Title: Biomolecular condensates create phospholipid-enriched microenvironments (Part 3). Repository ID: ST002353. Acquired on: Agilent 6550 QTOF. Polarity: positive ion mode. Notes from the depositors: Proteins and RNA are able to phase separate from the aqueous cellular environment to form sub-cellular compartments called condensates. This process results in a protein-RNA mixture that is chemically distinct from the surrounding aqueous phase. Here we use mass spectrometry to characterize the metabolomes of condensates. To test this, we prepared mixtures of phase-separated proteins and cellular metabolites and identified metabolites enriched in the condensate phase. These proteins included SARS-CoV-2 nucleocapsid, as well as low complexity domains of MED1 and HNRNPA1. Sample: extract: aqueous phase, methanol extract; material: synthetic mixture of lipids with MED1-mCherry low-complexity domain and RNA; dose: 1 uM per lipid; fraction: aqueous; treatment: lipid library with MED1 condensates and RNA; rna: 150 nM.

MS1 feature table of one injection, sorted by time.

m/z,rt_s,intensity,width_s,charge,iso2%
338.233,42,2.4e4,11,-,-
253.264,43,3.1e4,16,-,-
280.191,44,2.6e4,43,-,-
143.082,48,4.2e4,18,-,-
224.165,49,3.1e4,41,-,-
308.280,50,2.2e4,5,-,-
196.170,51,2.9e4,42,-,-
227.200,52,4.5e4,43,-,-
421.336,52,3.0e4,30,-,-
213.185,53,4.0e4,44,-,-
370.259,54,3.1e4,43,-,-
355.285,56,2.4e4,25,-,-
934.640,57,3.5e4,16,1,-
313.237,57,3.2e4,26,-,-
706.453,57,2.5e4,17,-,-
372.239,58,2.8e4,24,-,-
491.292,58,2.5e4,6,-,-
903.378,60,4.2e4,15,1,-
466.411,60,2.8e4,6,-,-
460.294,60,2.1e4,5,-,-
452.395,61,2.9e4,11,-,-
380.337,61,2.3e4,10,-,-
424.364,62,3.9e4,12,-,-
510.437,62,3.3e4,10,-,-
267.196,62,2.9e4,24,-,-
482.406,62,2.7e4,9,-,-
438.380,62,2.4e4,10,-,-
336.324,62,2.1e4,12,-,-
253.179,62,1.9e4,17,-,-
496.421,63,3.8e4,10,-,-
327.254,63,2.6e4,24,-,-
341.270,63,2.6e4,24,-,-
330.265,63,2.1e4,23,-,-
381.337,63,1.6e4,7,-,-
468.390,64,5.0e4,11,-,-
239.163,64,3.5e4,23,-,-
314.271,64,2.4e4,23,-,-
285.207,65,3.6e4,41,-,-
540.447,65,3.5e4,8,-,-
181.122,65,2.3e4,17,-,-
339.289,65,2.3e4,22,-,-
346.259,65,2.1e4,17,-,-
301.239,65,2.1e4,16,-,-
243.195,65,2.0e4,15,-,-
272.223,65,1.9e4,11,-,-
219.138,66,5.0e4,25,-,-
241.181,66,4.9e4,42,-,-
297.242,66,4.9e4,41,-,-
254.175,66,4.6e4,41,-,-
313.273,66,3.7e4,42,-,-
271.191,66,3.6e4,43,-,-
236.128,66,3.0e4,22,-,-
323.185,66,2.9e4,25,-,-
341.305,66,2.7e4,22,-,-
315.257,66,2.6e4,18,-,-
223.169,66,2.5e4,18,-,-
554.463,66,2.5e4,7,-,-
355.320,66,2.4e4,18,-,-
526.432,66,2.2e4,7,-,-
211.133,66,2.1e4,18,-,-
308.187,66,2.0e4,16,-,-
372.315,66,2.0e4,22,-,-
267.160,66,2.0e4,18,-,-
111.044,66,2.0e4,9,-,-
328.287,66,1.9e4,17,-,-
341.196,66,1.9e4,7,-,-
210.117,66,1.8e4,8,-,-
328.212,66,1.8e4,7,-,-
232.155,66,1.7e4,7,-,-
254.140,66,1.7e4,6,-,-
95.085,66,1.7e4,6,-,-
585.429,66,1.6e4,4,-,-
383.351,66,1.6e4,5,-,-
327.078,66,1.5e4,5,-,-
199.096,66,1.5e4,5,-,-
255.195,67,5.0e4,43,-,-
512.416,67,4.8e4,8,-,-
154.086,67,4.4e4,41,-,-
311.257,67,4.3e4,41,-,-
255.232,67,4.2e4,43,-,-
283.226,67,4.2e4,43,-,-
227.164,67,4.2e4,43,-,-
207.065,67,4.0e4,25,-,-
276.195,67,4.0e4,22,-,-
371.315,67,3.9e4,26,-,-
297.279,67,3.8e4,42,-,-
283.263,67,3.7e4,43,-,-
325.273,67,3.3e4,25,-,-
299.258,67,3.2e4,42,-,-
299.223,67,3.2e4,26,-,-
285.242,67,3.2e4,43,-,-
149.060,67,3.1e4,25,-,-
249.185,67,3.1e4,21,-,-
327.289,67,2.8e4,25,-,-
230.175,67,2.4e4,16,-,-
309.171,67,2.3e4,19,-,-
257.211,67,2.2e4,25,-,-
349.346,67,2.1e4,9,-,-
161.096,67,2.1e4,15,-,-
163.075,67,2.1e4,12,-,-
183.102,67,2.0e4,10,-,-
300.255,67,2.0e4,18,-,-
286.239,67,2.0e4,17,-,-
343.286,67,2.0e4,7,-,-
259.157,67,1.9e4,15,-,-
342.302,67,1.9e4,16,-,-
267.123,67,1.8e4,6,-,-
287.226,67,1.8e4,7,-,-
239.199,67,1.7e4,4,-,-
279.231,67,1.6e4,8,-,-
332.243,67,1.6e4,5,-,-
261.242,67,1.6e4,5,-,-
275.163,67,1.6e4,4,-,-
307.300,68,4.4e4,27,-,-
257.176,68,3.3e4,30,-,-
195.138,68,3.2e4,42,-,-
317.056,68,2.9e4,19,-,-
243.159,68,2.8e4,26,-,-
271.226,68,2.7e4,26,-,-
246.171,68,2.7e4,26,-,-
229.144,68,2.5e4,26,-,-
598.489,68,2.4e4,4,-,-
222.120,68,2.4e4,23,-,-
251.200,68,2.2e4,13,-,-
284.294,68,2.1e4,13,-,-
167.107,68,2.1e4,14,-,-
265.252,68,2.0e4,15,-,-
329.271,68,1.8e4,8,-,-
369.336,68,1.8e4,8,-,-
256.263,68,1.8e4,8,-,-
357.302,68,1.8e4,4,-,-
216.159,68,1.8e4,5,-,-
253.215,68,1.7e4,9,-,-
302.234,68,1.7e4,5,-,-
215.128,68,1.7e4,4,-,-
273.208,68,1.6e4,4,-,-
556.442,69,4.6e4,5,-,-
432.238,69,4.1e4,40,-,-
623.328,69,4.0e4,9,-,-
518.339,69,3.6e4,8,-,-
584.473,69,3.0e4,5,-,-
431.235,69,2.6e4,4,-,-
570.456,69,2.2e4,4,-,-
199.134,71,2.1e4,17,-,-
244.191,71,1.9e4,9,-,-
374.290,71,1.8e4,17,-,-
208.170,72,4.8e4,44,-,-
368.254,72,4.3e4,41,-,-
901.238,72,3.8e4,4,-,-
213.149,72,3.7e4,43,-,-
322.133,72,2.5e4,5,-,-
221.175,72,2.5e4,23,-,-
322.295,72,2.4e4,16,-,-
308.279,72,2.3e4,15,-,-
360.274,72,1.8e4,15,-,-
316.250,72,1.7e4,14,-,-
342.228,73,3.1e4,43,-,-
406.234,73,2.5e4,5,-,-
305.271,73,2.1e4,13,-,-
381.986,74,2.6e4,6,-,-
853.378,76,4.4e4,6,-,-
830.598,77,1.1e4,5,-,-
721.507,79,4.3e4,8,1,15
31.557,79,2.8e4,5,-,-
31.497,79,2.7e4,5,-,-
31.616,79,2.2e4,5,-,-
31.437,79,1.9e4,5,-,-
30.612,79,1.7e4,5,-,-
30.553,79,1.6e4,5,-,-
31.676,79,1.5e4,4,-,-
30.671,79,1.4e4,5,-,-
1336.575,79,1.3e4,5,2,-
101.657,79,9.6e3,4,-,-
943.421,80,4.0e4,8,1,23
902.897,80,3.3e4,6,-,-
623.386,80,1.9e4,5,1,-
695.443,80,8.6e3,5,-,-
1342.924,80,8.6e3,4,-,-
438.380,80,6.6e3,5,-,-
607.391,80,5.8e3,4,-,-
637.305,81,4.2e4,5,1,-
647.459,81,1.9e4,6,1,-
790.532,81,1.4e4,4,-,-
547.459,81,1.1e4,4,-,-
586.439,81,9.8e3,5,-,-
273.208,81,6.6e3,4,-,-
708.508,81,5.8e3,4,-,-
473.318,82,3.9e4,4,-,-
776.515,82,1.8e4,4,-,-
675.464,82,9.2e3,4,-,-
482.407,82,7.6e3,6,-,-
381.337,82,7.1e3,4,-,-
189.112,84,4.5e4,5,-,-
409.282,84,4.4e4,14,-,-
149.096,84,4.1e4,5,-,-
767.507,85,4.1e4,5,-,-
703.707,85,2.5e4,14,-,-
407.302,86,2.8e4,10,-,-
254.211,87,4.4e4,17,-,-
713.594,87,4.1e4,5,-,-
668.350,87,3.7e4,7,-,-
163.148,88,3.4e4,10,-,-
242.176,88,3.1e4,19,-,-
224.164,88,2.5e4,22,-,-
181.158,88,2.5e4,16,-,-
647.645,90,4.2e4,11,-,-
673.660,90,3.6e4,13,-,-
312.325,90,3.0e4,11,-,-
432.239,90,2.9e4,12,-,-
299.201,91,4.0e4,4,-,-
319.298,91,3.6e4,8,-,-
324.289,91,3.4e4,11,-,-
326.305,91,2.5e4,8,-,-
321.315,92,4.6e4,18,-,-
366.300,92,2.9e4,12,-,-
348.289,92,2.4e4,11,-,-
372.238,92,2.2e4,9,-,-
333.299,92,1.9e4,7,-,-
405.357,93,3.2e4,5,-,-
354.228,93,3.1e4,5,-,-
249.184,93,2.5e4,3,-,-
267.209,93,2.4e4,6,-,-
225.194,93,1.9e4,5,-,-
298.274,93,1.9e4,6,-,-
927.426,93,1.8e4,9,-,-
274.165,93,1.6e4,10,-,-
256.262,93,1.3e4,6,-,-
296.258,94,3.8e4,7,-,-
278.248,94,3.2e4,8,-,-
508.457,94,2.9e4,4,-,-
408.368,94,2.8e4,5,-,-
317.211,94,2.2e4,51,-,-
268.226,94,1.9e4,10,-,-
871.380,94,1.7e4,10,-,-
329.197,94,1.4e4,6,-,-
363.310,95,2.3e4,4,-,-
280.262,95,2.1e4,5,-,-
122.096,95,1.7e4,11,-,-
595.422,95,1.5e4,7,-,-
191.179,95,1.1e4,4,-,-
330.032,96,3.9e4,6,-,-
223.205,96,2.9e4,57,-,-
444.334,96,2.5e4,4,-,-
237.220,96,1.8e4,10,-,-
930.191,96,1.3e4,5,-,-
171.102,96,9.5e3,5,-,-
175.147,97,3.0e4,13,-,-
95.085,97,2.5e4,17,-,-
295.186,97,2.3e4,5,-,-
250.179,97,2.2e4,6,-,-
109.100,97,2.2e4,11,-,-
382.295,97,2.1e4,5,-,-
263.234,97,1.9e4,23,-,-
255.230,97,1.6e4,8,-,-
344.315,97,1.6e4,4,-,-
291.262,97,1.5e4,9,-,-
354.285,97,1.4e4,5,-,-
173.082,97,1.4e4,6,-,-
89.070,97,1.4e4,7,-,-
307.299,97,1.3e4,6,-,-
153.091,97,1.2e4,7,-,-
121.101,97,1.2e4,6,-,-
322.273,97,1.2e4,6,-,-
342.301,97,1.1e4,6,-,-
196.169,97,1.1e4,6,-,-
139.111,97,9.9e3,5,-,-
123.116,97,9.9e3,5,-,-
276.232,97,9.0e3,6,-,-
207.137,97,8.9e3,5,-,-
253.179,97,8.9e3,6,-,-
185.153,97,8.3e3,5,-,-
471.378,98,4.6e4,5,-,-
260.165,98,4.3e4,8,-,-
123.080,98,2.9e4,10,-,-
408.060,98,2.8e4,6,-,-
317.056,98,2.5e4,9,-,-
408.308,98,2.5e4,14,-,-
272.221,98,2.4e4,11,-,-
254.175,98,2.0e4,7,-,-
335.317,98,2.0e4,6,-,-
309.209,98,2.0e4,10,-,-
297.242,98,2.0e4,8,-,-
213.184,98,1.9e4,8,-,-
195.136,98,1.7e4,10,-,-
169.086,98,1.7e4,6,-,-
237.184,98,1.7e4,7,-,-
223.168,98,1.7e4,6,-,-
301.214,98,1.6e4,42,-,-
388.340,98,1.6e4,6,-,-
283.226,98,1.5e4,7,-,-
267.160,98,1.5e4,6,-,-
212.169,98,1.5e4,7,-,-
211.133,98,1.5e4,8,-,-
213.149,98,1.5e4,8,-,-
97.064,98,1.4e4,8,-,-
370.258,98,1.4e4,7,-,-
273.172,98,1.4e4,7,-,-
236.164,98,1.4e4,7,-,-
171.138,98,1.4e4,6,-,-
271.226,98,1.4e4,5,-,-
299.219,98,1.4e4,5,-,-
271.193,98,1.3e4,7,-,-
311.257,98,1.3e4,6,-,-
325.275,98,1.3e4,5,-,-
333.205,98,1.3e4,7,-,-
199.169,98,1.3e4,6,-,-
197.154,98,1.3e4,6,-,-
149.059,98,1.2e4,5,-,-
285.240,98,1.2e4,5,-,-
342.226,98,1.2e4,6,-,-
286.243,98,1.2e4,4,-,-
313.237,98,1.2e4,7,-,-
141.091,98,1.2e4,5,-,-
269.138,98,1.2e4,4,-,-
392.313,98,1.2e4,6,-,-
257.175,98,1.2e4,5,-,-
283.263,98,1.1e4,5,-,-
137.095,98,1.1e4,6,-,-
243.160,98,1.1e4,4,-,-
341.269,98,1.1e4,6,-,-
197.117,98,1.1e4,5,-,-
227.129,98,1.1e4,5,-,-
280.189,98,1.1e4,5,-,-
246.171,98,1.1e4,5,-,-
165.054,98,1.1e4,5,-,-
323.186,98,1.1e4,6,-,-
327.252,98,1.0e4,6,-,-
111.080,98,1.0e4,7,-,-
230.175,98,1.0e4,6,-,-
217.107,98,9.8e3,5,-,-
161.095,98,9.7e3,4,-,-
165.090,98,9.4e3,4,-,-
210.184,98,9.3e3,4,-,-
215.128,98,9.1e3,5,-,-
275.165,98,9.1e3,4,-,-
222.148,98,9.0e3,5,-,-
367.315,98,8.7e3,5,-,-
265.181,98,8.7e3,4,-,-
222.120,98,7.8e3,4,-,-
305.269,98,7.8e3,4,-,-
464.358,99,4.8e4,4,-,-
524.452,99,4.5e4,4,-,-
316.284,99,3.9e4,5,-,-
254.050,99,3.8e4,5,-,-
307.202,99,2.2e4,6,-,-
384.311,99,2.1e4,9,-,-
239.158,99,1.9e4,9,-,-
773.588,99,1.8e4,6,1,-
428.383,99,1.7e4,6,-,-
346.270,99,1.6e4,7,-,-
236.128,99,1.5e4,6,-,-
383.983,99,1.4e4,7,-,-
346.010,99,1.3e4,7,-,-
183.101,99,1.2e4,6,-,-
264.196,99,1.0e4,6,-,-
314.270,99,9.8e3,5,-,-
238.180,99,9.1e3,5,-,-
473.265,99,8.7e3,5,-,-
267.122,99,8.7e3,4,-,-
254.141,99,8.6e3,5,-,-
235.168,99,8.0e3,5,-,-
721.507,99,7.4e3,4,-,-
386.326,100,3.9e4,10,1,-
319.226,100,2.2e4,46,-,-
292.225,100,1.2e4,6,-,-
360.042,101,3.8e4,5,-,-
258.206,101,3.2e4,8,-,-
85.010,101,2.9e4,4,-,-
437.373,101,2.9e4,4,-,-
629.152,101,1.9e4,12,-,-
364.284,101,1.3e4,7,-,-
721.094,103,3.6e4,6,-,-
329.244,103,3.2e4,4,-,-
240.196,103,2.7e4,3,-,-
187.071,104,4.8e4,23,-,-
132.065,104,3.7e4,32,-,-
177.087,104,3.1e4,21,-,-
396.395,104,1.9e4,9,-,-
247.093,104,1.9e4,28,-,-
167.106,104,1.5e4,11,-,-
902.395,105,3.0e4,15,1,-
672.526,105,2.3e4,5,-,-
281.247,105,2.1e4,45,-,-
887.375,105,1.6e4,24,-,-
143.081,105,1.4e4,24,-,-
251.189,107,1.5e4,6,-,-
788.610,110,4.9e4,5,1,-
590.207,110,4.6e4,5,-,-
573.180,110,4.3e4,5,-,-
230.139,110,1.6e4,22,-,-
236.097,111,1.2e4,21,-,-
688.521,112,3.2e4,7,-,-
150.988,112,2.5e4,17,-,-
766.532,112,2.0e4,6,-,-
556.442,112,1.3e4,22,-,-
321.129,113,3.8e4,33,-,-
292.114,113,2.9e4,28,-,-
329.095,113,2.6e4,30,-,-
314.094,113,1.3e4,26,-,-
131.081,114,3.6e4,28,-,-
